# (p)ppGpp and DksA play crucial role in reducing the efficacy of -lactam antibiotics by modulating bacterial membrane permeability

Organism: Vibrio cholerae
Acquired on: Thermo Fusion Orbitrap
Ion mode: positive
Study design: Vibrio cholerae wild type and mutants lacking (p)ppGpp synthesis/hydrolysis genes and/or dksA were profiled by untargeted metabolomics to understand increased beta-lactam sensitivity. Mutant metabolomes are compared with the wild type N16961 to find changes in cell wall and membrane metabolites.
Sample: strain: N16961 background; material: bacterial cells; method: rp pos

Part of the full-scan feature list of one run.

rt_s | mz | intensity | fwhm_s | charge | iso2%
132 | 141.0143 | 4.6e3 | 11 | - | -
132 | 251.2370 | 4.2e3 | 18 | - | -
134 | 165.0910 | 3.8e4 | 37 | - | -
134 | 202.1802 | 3.4e4 | 16 | 1 | -
134 | 130.9652 | 2.8e4 | 37 | - | -
134 | 217.1183 | 1.5e4 | 18 | - | -
134 | 90.9478 | 1.5e4 | 124 | - | -
134 | 125.1326 | 8.6e3 | 186 | - | -
134 | 161.9696 | 7.4e3 | 209 | - | -
134 | 205.1224 | 6.2e3 | 145 | - | -
134 | 203.1067 | 5.9e3 | 96 | - | -
134 | 251.2006 | 5.0e3 | 21 | - | -
134 | 153.0544 | 4.6e3 | 11 | - | -
134 | 104.0343 | 3.8e3 | 14 | - | -
134 | 143.0340 | 3.5e3 | 9 | - | -
136 | 203.1795 | 7.8e3 | 349 | - | -
136 | 193.1221 | 7.6e3 | 73 | - | -
136 | 310.2071 | 6.4e3 | 73 | - | -
136 | 158.0812 | 5.6e3 | 19 | - | -
136 | 226.1591 | 5.5e3 | 69 | - | -
136 | 152.0165 | 5.0e3 | 71 | - | -
136 | 158.0029 | 4.5e3 | 32 | - | -
136 | 181.0860 | 3.8e3 | 12 | - | -
137 | 277.2487 | 1.0e4 | 159 | - | -
137 | 205.1183 | 8.5e3 | 7 | - | -
137 | 188.1156 | 7.2e3 | 12 | - | -
137 | 197.1168 | 5.0e3 | 11 | - | -
137 | 194.1621 | 4.7e3 | 35 | - | -
137 | 241.9541 | 4.3e3 | 21 | - | -
137 | 177.1274 | 4.1e3 | 12 | - | -
137 | 189.0006 | 3.7e3 | 18 | - | -
139 | 167.9716 | 8.8e3 | 145 | - | -
139 | 225.0430 | 8.4e3 | 138 | - | -
139 | 253.1800 | 3.8e3 | 14 | - | -
141 | 141.0910 | 1.5e4 | 46 | - | -
141 | 258.2509 | 8.0e3 | 159 | - | -
141 | 280.0967 | 7.0e3 | 7 | - | -
141 | 195.9665 | 6.2e3 | 149 | - | -
143 | 315.0405 | 1.5e4 | 12 | - | -
143 | 108.0809 | 9.3e3 | 222 | - | -
143 | 163.0605 | 4.8e3 | 44 | - | -
143 | 293.2881 | 4.2e3 | 18 | - | -
144 | 283.0329 | 1.6e4 | 11 | - | -
144 | 325.0175 | 1.3e4 | 14 | - | -
144 | 151.1482 | 8.9e3 | 225 | - | -
144 | 578.0348 | 8.5e3 | 9 | - | -
144 | 289.0408 | 5.7e3 | 9 | - | -
144 | 172.1414 | 5.7e3 | 41 | - | -
144 | 327.0146 | 4.9e3 | 11 | - | -
144 | 250.2014 | 4.7e3 | 18 | - | -
144 | 161.9814 | 4.2e3 | 34 | - | -
146 | 165.0910 | 3.7e4 | 12 | - | -
146 | 343.9938 | 3.2e4 | 14 | - | -
146 | 345.0018 | 2.8e4 | 14 | - | -
146 | 313.0517 | 2.2e4 | 14 | - | -
146 | 463.1457 | 1.8e4 | 183 | - | -
146 | 334.9728 | 1.4e4 | 14 | - | -
146 | 579.0427 | 1.2e4 | 11 | - | -
146 | 513.1047 | 1.2e4 | 11 | - | -
146 | 542.0580 | 1.0e4 | 9 | - | -
146 | 173.1536 | 8.3e3 | 239 | - | -
146 | 278.5726 | 8.0e3 | 23 | - | -
146 | 383.0336 | 7.9e3 | 11 | - | -
146 | 165.1387 | 6.9e3 | 183 | - | -
146 | 361.0459 | 5.7e3 | 7 | - | -
146 | 464.1305 | 4.2e3 | 18 | - | -
146 | 387.0082 | 4.2e3 | 9 | - | -
148 | 573.0989 | 1.3e4 | 11 | - | -
148 | 126.0550 | 8.6e3 | 440 | - | -
148 | 189.1234 | 8.0e3 | 7 | - | -
148 | 533.1105 | 7.1e3 | 9 | - | -
148 | 585.0732 | 7.1e3 | 11 | - | -
148 | 609.0928 | 6.7e3 | 11 | - | -
148 | 237.1848 | 6.1e3 | 44 | - | -
148 | 179.1795 | 6.0e3 | 25 | - | -
148 | 336.9699 | 4.8e3 | 11 | - | -
148 | 141.0547 | 4.6e3 | 62 | - | -
148 | 272.2666 | 4.1e3 | 18 | - | -
150 | 269.1608 | 1.3e4 | 7 | - | -
150 | 97.0285 | 6.6e3 | 133 | - | -
150 | 449.1217 | 5.7e3 | 55 | - | -
150 | 128.1071 | 5.2e3 | 48 | - | -
150 | 95.0493 | 3.7e3 | 25 | - | -
151 | 209.1900 | 1.1e4 | 90 | - | -
151 | 100.0758 | 6.2e3 | 117 | - | -
151 | 306.2429 | 5.0e3 | 14 | - | -
151 | 182.0673 | 5.0e3 | 7 | - | -
151 | 392.2877 | 4.0e3 | 19 | - | -
151 | 239.1490 | 3.9e3 | 21 | - | -
153 | 125.0026 | 1.1e4 | 110 | - | -
153 | 193.1221 | 8.1e3 | 27 | - | -
153 | 239.2370 | 7.9e3 | 170 | - | -
153 | 221.0845 | 7.9e3 | 138 | - | -
153 | 144.1101 | 4.0e3 | 21 | - | -
155 | 106.9921 | 1.2e4 | 121 | - | -
155 | 146.9376 | 1.1e4 | 129 | - | -
155 | 142.1308 | 5.8e3 | 14 | - | -
155 | 153.0547 | 5.6e3 | 46 | - | -
155 | 97.0077 | 4.8e3 | 46 | - | -
155 | 174.1278 | 4.6e3 | 51 | - | -
157 | 165.0910 | 4.2e4 | 19 | - | -
157 | 118.9427 | 4.1e4 | 122 | - | -
157 | 135.9454 | 1.2e4 | 99 | - | -
157 | 163.1118 | 1.0e4 | 257 | - | -
157 | 146.9740 | 8.3e3 | 172 | - | -
157 | 369.3518 | 6.5e3 | 156 | - | -
157 | 105.9349 | 6.0e3 | 87 | - | -
157 | 237.1843 | 5.4e3 | 28 | - | -
157 | 241.2050 | 4.4e3 | 19 | - | -
157 | 143.9969 | 4.3e3 | 16 | - | -
157 | 151.9746 | 4.2e3 | 18 | - | -
157 | 259.1904 | 4.1e3 | 27 | - | -
159 | 255.2683 | 1.5e4 | 179 | - | -
159 | 229.2162 | 1.2e4 | 167 | - | -
159 | 184.9693 | 8.5e3 | 94 | - | -
159 | 357.0670 | 8.2e3 | 159 | - | -
159 | 281.2476 | 7.9e3 | 326 | - | -
159 | 129.0659 | 6.6e3 | 147 | - | -
159 | 280.0967 | 6.4e3 | 28 | - | -
159 | 152.0165 | 6.1e3 | 78 | - | -
159 | 179.1066 | 5.8e3 | 32 | - | -
159 | 151.0088 | 5.5e3 | 16 | - | -
159 | 111.0554 | 4.1e3 | 28 | - | -
159 | 148.0605 | 3.9e3 | 12 | - | -
160 | 152.9975 | 1.6e4 | 119 | - | -
160 | 281.0512 | 1.4e4 | 82 | - | -
160 | 163.9403 | 1.3e4 | 108 | - | -
160 | 356.0692 | 1.2e4 | 152 | - | -
160 | 290.1348 | 6.4e3 | 9 | - | -
160 | 165.1274 | 5.6e3 | 110 | - | -
160 | 235.1904 | 5.4e3 | 7 | - | -
160 | 207.1592 | 5.3e3 | 92 | - | -
160 | 139.0390 | 4.8e3 | 34 | - | -
160 | 101.0234 | 4.7e3 | 34 | - | -
160 | 142.0864 | 4.2e3 | 21 | - | -
162 | 134.9869 | 1.8e4 | 117 | - | -
162 | 119.0856 | 1.7e4 | 159 | - | -
162 | 86.9929 | 1.6e4 | 126 | - | -
162 | 535.1885 | 1.3e4 | 21 | - | -
162 | 246.1448 | 1.2e4 | 9 | - | -
162 | 71.0493 | 1.0e4 | 225 | - | -
162 | 123.0441 | 1.0e4 | 19 | - | -
162 | 129.0547 | 7.3e3 | 46 | - | -
162 | 107.9505 | 5.8e3 | 113 | - | -
162 | 112.0839 | 5.1e3 | 12 | - | -
162 | 163.0390 | 4.9e3 | 16 | - | -
162 | 91.0544 | 4.6e3 | 18 | - | -
164 | 136.0757 | 3.6e4 | 12 | - | -
164 | 130.9652 | 2.6e4 | 21 | - | -
164 | 223.1604 | 6.2e3 | 73 | - | -
164 | 242.2196 | 5.0e3 | 67 | - | -
164 | 191.1795 | 4.8e3 | 27 | - | -
164 | 300.2615 | 4.6e3 | 7 | - | -
164 | 138.0550 | 4.4e3 | 19 | - | -
164 | 115.0503 | 4.1e3 | 25 | - | -
166 | 136.9532 | 1.9e4 | 129 | - | -
166 | 115.0389 | 9.0e3 | 25 | - | -
166 | 247.2268 | 6.5e3 | 177 | - | -
166 | 141.0659 | 3.8e3 | 14 | - | -
167 | 183.1015 | 1.1e4 | 30 | - | -
167 | 520.1393 | 6.8e3 | 108 | - | -
167 | 265.0853 | 6.5e3 | 9 | - | -
167 | 251.2006 | 4.7e3 | 67 | - | -
167 | 442.3011 | 4.4e3 | 16 | - | -
169 | 298.0861 | 1.0e4 | 140 | - | -
169 | 302.1720 | 5.4e3 | 76 | - | -
169 | 301.0587 | 4.8e3 | 9 | - | -
169 | 219.2108 | 4.0e3 | 11 | - | -
171 | 185.1648 | 7.6e3 | 14 | - | -
171 | 468.1021 | 6.2e3 | 94 | - | -
171 | 81.0449 | 5.5e3 | 80 | - | -
171 | 270.2510 | 4.6e3 | 69 | - | -
171 | 105.0700 | 4.6e3 | 18 | - | -
171 | 469.0990 | 3.9e3 | 19 | - | -
173 | 177.9560 | 4.0e4 | 161 | - | -
173 | 164.9481 | 1.8e4 | 126 | - | -
173 | 141.0909 | 1.3e4 | 9 | - | -
173 | 239.0950 | 1.0e4 | 167 | - | -
173 | 267.2683 | 6.1e3 | 28 | - | -
173 | 375.1018 | 5.8e3 | 39 | - | -
173 | 113.9638 | 5.4e3 | 115 | - | -
173 | 189.1122 | 4.6e3 | 32 | - | -
173 | 172.1414 | 4.6e3 | 11 | - | -
173 | 252.1887 | 4.5e3 | 25 | - | -
175 | 219.1339 | 2.5e4 | 9 | - | -
175 | 362.1388 | 7.5e3 | 147 | - | -
175 | 255.1956 | 7.1e3 | 175 | - | -
175 | 177.0071 | 7.0e3 | 165 | - | -
175 | 213.9227 | 5.2e3 | 30 | - | -
175 | 149.0122 | 4.2e3 | 14 | - | -
175 | 359.3156 | 4.0e3 | 37 | - | -
175 | 98.0601 | 3.2e3 | 14 | - | -
176 | 260.1968 | 7.9e3 | 7 | - | -
176 | 227.1642 | 5.8e3 | 80 | - | -
176 | 256.1600 | 4.7e3 | 14 | - | -
176 | 394.3471 | 4.7e3 | 46 | - | -
176 | 428.3817 | 4.6e3 | 37 | - | -
176 | 205.9875 | 4.3e3 | 18 | - | -
178 | 441.2977 | 1.4e4 | 126 | - | -
178 | 157.0472 | 1.3e4 | 9 | - | -
178 | 193.1221 | 7.0e3 | 30 | - | -
178 | 247.1289 | 6.6e3 | 18 | - | -
178 | 136.1203 | 4.2e3 | 64 | - | -
180 | 259.0925 | 3.6e4 | 12 | - | -
180 | 225.2213 | 1.2e4 | 191 | - | -
180 | 115.0390 | 8.7e3 | 50 | - | -
180 | 260.1605 | 6.8e3 | 7 | - | -
180 | 272.2302 | 4.5e3 | 41 | - | -
180 | 112.0758 | 4.5e3 | 25 | - | -
180 | 250.2014 | 4.4e3 | 16 | - | -
180 | 321.3194 | 4.3e3 | 28 | - | -
180 | 223.0965 | 3.8e3 | 16 | - | -
182 | 233.1496 | 1.2e4 | 9 | - | -
182 | 281.0745 | 8.8e3 | 12 | - | -
182 | 131.1067 | 7.3e3 | 144 | - | -
182 | 161.9813 | 4.3e3 | 27 | - | -
182 | 93.0547 | 3.8e3 | 7 | - | -
183 | 257.2111 | 3.6e3 | 21 | - | -
183 | 617.1982 | 3.1e3 | 11 | - | -
185 | 154.0839 | 1.4e4 | 9 | - | -
185 | 406.3529 | 1.3e4 | 9 | - | -
185 | 155.1341 | 5.5e3 | 9 | - | -
185 | 100.1122 | 5.2e3 | 51 | - | -
185 | 107.0009 | 4.7e3 | 18 | - | -
185 | 316.1333 | 4.5e3 | 32 | - | -
185 | 104.0707 | 4.3e3 | 11 | - | -
185 | 104.0343 | 4.1e3 | 12 | - | -
185 | 301.0585 | 3.9e3 | 12 | - | -
187 | 141.0910 | 1.4e4 | 25 | - | -
187 | 79.0544 | 9.0e3 | 122 | - | -
187 | 241.2526 | 4.8e3 | 16 | - | -
187 | 241.2050 | 4.7e3 | 11 | - | -
187 | 147.9657 | 3.4e3 | 11 | - | -
189 | 308.0812 | 3.0e4 | 21 | 2 | -
189 | 635.1416 | 1.2e4 | 14 | - | -
189 | 375.1876 | 6.0e3 | 11 | - | -
189 | 173.0796 | 4.8e3 | 43 | - | -
189 | 229.1435 | 4.3e3 | 11 | - | -
189 | 143.0339 | 4.2e3 | 18 | - | -
190 | 130.9653 | 2.7e4 | 197 | - | -
190 | 237.1847 | 5.5e3 | 60 | - | -
190 | 272.2666 | 5.2e3 | 44 | - | -
190 | 267.2319 | 4.6e3 | 12 | - | -
190 | 236.2090 | 4.4e3 | 14 | - | -
190 | 151.9746 | 4.1e3 | 12 | - | -
192 | 165.0910 | 4.1e4 | 39 | - | -
192 | 291.1187 | 3.5e4 | 12 | - | -
192 | 220.0638 | 2.8e4 | 11 | - | -
192 | 248.9674 | 8.9e3 | 82 | - | -
192 | 193.0288 | 8.2e3 | 360 | - | -
192 | 273.1082 | 7.1e3 | 7 | - | -
192 | 143.9969 | 6.4e3 | 53 | - | -
192 | 206.1985 | 4.2e3 | 14 | - | -
194 | 131.9505 | 6.3e3 | 154 | - | -
194 | 187.0965 | 5.2e3 | 60 | - | -
196 | 127.0503 | 3.2e4 | 9 | - | -
196 | 253.2527 | 7.8e3 | 177 | - | -
196 | 421.3223 | 7.5e3 | 179 | - | -
196 | 143.9591 | 6.4e3 | 195 | - | -
196 | 442.3013 | 5.4e3 | 12 | - | -
196 | 594.1583 | 5.0e3 | 32 | - | -
196 | 252.1887 | 4.8e3 | 11 | - | -
196 | 174.0761 | 4.2e3 | 19 | - | -
198 | 110.1046 | 7.5e3 | 262 | - | -
198 | 394.3471 | 5.0e3 | 18 | - | -
199 | 90.0632 | 6.1e3 | 67 | - | -
199 | 172.1414 | 5.4e3 | 25 | - | -
199 | 226.1590 | 5.2e3 | 25 | - | -
199 | 164.9788 | 3.9e3 | 11 | - | -
199 | 161.1325 | 3.9e3 | 9 | - | -
201 | 129.0547 | 2.4e4 | 11 | - | -
201 | 111.0234 | 2.0e4 | 188 | - | -
201 | 383.1677 | 5.6e3 | 32 | - | -
201 | 174.1278 | 5.3e3 | 32 | - | -
201 | 223.1604 | 5.2e3 | 32 | - | -
201 | 253.1799 | 5.0e3 | 19 | - | -
201 | 93.0128 | 4.7e3 | 23 | - | -
201 | 241.2526 | 4.2e3 | 23 | - | -
201 | 197.1173 | 3.9e3 | 9 | - | -
203 | 169.0472 | 3.5e4 | 9 | - | -
203 | 176.9845 | 8.6e3 | 293 | - | -
203 | 144.1100 | 4.3e3 | 18 | - | -
203 | 155.1342 | 4.0e3 | 18 | - | -
205 | 306.0809 | 2.2e4 | 9 | - | -
205 | 197.1900 | 1.0e4 | 280 | - | -
205 | 265.2527 | 8.8e3 | 120 | - | -
205 | 195.1380 | 7.5e3 | 390 | - | -
205 | 160.0969 | 5.0e3 | 94 | - | -
205 | 469.0991 | 4.2e3 | 12 | - | -
205 | 117.1023 | 4.1e3 | 9 | - | -
206 | 215.1390 | 3.1e4 | 9 | - | -
206 | 276.1555 | 1.3e4 | 7 | - | -
206 | 137.0598 | 8.8e3 | 262 | - | -
206 | 245.9490 | 5.7e3 | 48 | - | -
206 | 128.1071 | 5.0e3 | 34 | - | -
206 | 115.0503 | 4.3e3 | 43 | - | -
206 | 201.1122 | 3.8e3 | 16 | - | -
208 | 161.0122 | 1.3e4 | 326 | - | -
208 | 464.1432 | 1.3e4 | 168 | - | -
208 | 183.1014 | 8.3e3 | 7 | - | -
208 | 259.0925 | 7.9e3 | 9 | - | -
208 | 207.2108 | 6.3e3 | 83 | - | -
208 | 193.1224 | 6.2e3 | 30 | - | -
208 | 131.0016 | 5.2e3 | 19 | - | -
208 | 375.1015 | 4.9e3 | 21 | - | -
208 | 136.1203 | 4.2e3 | 21 | - | -
210 | 375.0952 | 1.6e4 | 144 | - | -
210 | 375.1876 | 8.2e3 | 7 | - | -
210 | 280.0967 | 6.9e3 | 44 | - | -
210 | 282.2792 | 6.3e3 | 96 | - | -
210 | 117.0547 | 5.8e3 | 87 | - | -
210 | 103.0391 | 5.3e3 | 46 | - | -
210 | 163.0390 | 4.8e3 | 21 | - | -
210 | 265.2163 | 4.6e3 | 27 | - | -
210 | 151.9746 | 4.3e3 | 16 | - | -
212 | 253.2164 | 1.1e4 | 225 | - | -
212 | 464.1307 | 4.9e3 | 28 | - | -
212 | 138.0550 | 4.1e3 | 18 | - | -
213 | 145.0347 | 5.8e3 | 30 | - | -
213 | 91.0543 | 4.9e3 | 11 | - | -
213 | 449.1217 | 4.7e3 | 11 | - | -
213 | 235.1904 | 4.6e3 | 14 | - | -
213 | 302.1720 | 4.3e3 | 12 | - | -
213 | 148.0605 | 4.2e3 | 21 | - | -
215 | 373.0807 | 6.0e3 | 78 | - | -
215 | 280.9936 | 5.4e3 | 21 | - | -
215 | 227.1643 | 5.3e3 | 16 | - | -
215 | 158.1257 | 5.0e3 | 19 | - | -
215 | 158.0029 | 4.2e3 | 25 | - | -
217 | 178.9638 | 1.2e4 | 142 | - | -
217 | 314.0916 | 8.7e3 | 16 | - | -
217 | 156.1465 | 7.7e3 | 328 | - | -
217 | 207.1591 | 6.4e3 | 9 | - | -
217 | 179.1065 | 5.8e3 | 44 | - | -
217 | 173.0805 | 4.4e3 | 34 | - | -
219 | 136.0618 | 2.8e4 | 12 | - | -
219 | 269.1014 | 2.6e4 | 7 | - | -
219 | 680.1100 | 1.3e4 | 28 | - | -
219 | 259.2268 | 6.6e3 | 190 | - | -
219 | 164.9790 | 6.3e3 | 34 | - | -
219 | 100.0758 | 6.2e3 | 35 | - | -
219 | 392.2879 | 5.4e3 | 50 | - | -
219 | 179.1795 | 4.9e3 | 44 | - | -
219 | 242.2196 | 4.7e3 | 14 | - | -
221 | 535.1884 | 1.9e4 | 7 | - | -
221 | 453.2143 | 1.4e4 | 7 | - | -
221 | 227.9383 | 1.3e4 | 145 | - | -
221 | 173.1173 | 1.3e4 | 481 | - | -
221 | 317.1820 | 8.5e3 | 7 | - | -
221 | 442.3010 | 6.3e3 | 18 | - | -
221 | 430.0886 | 6.1e3 | 46 | - | -
221 | 196.0029 | 5.2e3 | 19 | - | -
221 | 431.0858 | 4.8e3 | 48 | - | -
222 | 234.0972 | 4.6e4 | 25 | 1 | -
222 | 180.1363 | 1.9e4 | 7 | - | -
222 | 235.1541 | 6.9e3 | 60 | - | -
222 | 104.0707 | 4.6e3 | 27 | - | -
224 | 129.0547 | 4.6e4 | 7 | - | -
224 | 111.0442 | 1.3e4 | 94 | - | -
224 | 455.4073 | 7.5e3 | 43 | - | -
224 | 203.1279 | 6.2e3 | 19 | - | -
224 | 161.0961 | 5.9e3 | 85 | - | -
226 | 198.9849 | 2.4e4 | 57 | - | -
226 | 141.0910 | 1.7e4 | 28 | - | -
226 | 159.9692 | 1.1e4 | 105 | - | -
226 | 139.1482 | 1.1e4 | 442 | - | -
226 | 393.0833 | 1.0e4 | 277 | - | -
226 | 118.0500 | 8.6e3 | 337 | - | -
226 | 310.2071 | 7.7e3 | 83 | - | -
226 | 241.1799 | 6.6e3 | 198 | - | -
226 | 250.2013 | 6.1e3 | 11 | - | -
226 | 348.1596 | 6.1e3 | 44 | - | -
226 | 256.1601 | 5.1e3 | 44 | - | -
226 | 191.1794 | 5.1e3 | 11 | - | -
226 | 237.1840 | 5.0e3 | 41 | - | -
226 | 257.2112 | 5.0e3 | 28 | - | -
228 | 165.0910 | 3.1e4 | 16 | - | -
228 | 236.2090 | 4.9e3 | 11 | - | -
228 | 251.2370 | 4.8e3 | 11 | - | -
229 | 526.6410 | 3.5e4 | 18 | - | -
229 | 81.0530 | 5.2e3 | 12 | - | -
233 | 353.0405 | 4.7e4 | 7 | - | -
233 | 153.0538 | 3.7e4 | 9 | - | -
233 | 369.0129 | 3.6e4 | 7 | - | -
233 | 400.0313 | 3.2e4 | 7 | - | -
233 | 385.0572 | 2.7e4 | 7 | - | -
233 | 565.3207 | 2.6e4 | 7 | - | -
233 | 356.1566 | 1.5e4 | 7 | - | -
233 | 165.1638 | 5.6e3 | 19 | - | -
235 | 575.1249 | 3.3e4 | 7 | - | -
235 | 314.1459 | 2.8e4 | 7 | - | -
235 | 402.1620 | 1.3e4 | 7 | - | -
235 | 137.0267 | 1.2e4 | 7 | - | -
235 | 551.3053 | 1.1e4 | 7 | - | -
235 | 278.2327 | 4.5e3 | 21 | - | -
235 | 102.0632 | 3.9e3 | 16 | - | -
237 | 290.1710 | 3.0e4 | 9 | - | -
238 | 527.1427 | 1.4e4 | 16 | - | -
238 | 469.0974 | 9.5e3 | 9 | - | -
238 | 180.1019 | 7.4e3 | 12 | - | -
